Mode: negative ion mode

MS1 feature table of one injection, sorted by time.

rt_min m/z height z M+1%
13.42 272.791 8.1e0 - -
13.42 128.931 7.1e0 - -
13.43 117.924 3.4e1 - -
13.43 172.829 2.3e1 - -
13.43 637.251 4.1e0 - -
13.45 326.175 5.1e0 - -
13.45 208.828 1.2e1 - -
13.45 162.847 1.1e1 - -
13.45 184.860 1.0e1 - -
13.45 119.910 3.5e0 - -
13.46 136.893 2.3e1 - -
13.46 103.917 7.1e0 - -
13.48 170.833 2.5e1 - -
13.48 187.855 6.1e0 - -
13.48 312.174 5.1e0 - -
13.49 134.989 6.1e0 - -
13.50 114.932 1.6e1 - -
13.50 101.936 1.6e1 - -
13.50 102.931 1.5e1 - -
13.50 679.401 5.1e0 - -
13.50 113.922 8.1e0 - -
13.51 134.895 4.0e1 - -
13.53 145.920 6.1e0 - -
13.53 889.391 4.1e0 - -
13.54 311.166 2.5e1 - -
13.54 421.228 6.1e0 - -
13.54 201.853 6.1e0 - -
13.56 128.927 5.1e0 - -
13.56 162.840 1.4e1 - -
13.57 102.937 1.2e1 - -
13.57 206.824 5.1e0 - -
13.58 297.046 1.7e1 - -
13.60 112.986 8.3e0 - -
13.60 169.879 6.1e0 - -
13.61 101.933 1.5e1 - -
13.61 293.181 1.3e1 - -
13.61 118.931 8.4e0 - -
13.61 174.866 2.1e1 - -
13.61 161.869 9.1e0 - -
13.62 200.860 1.7e1 - -
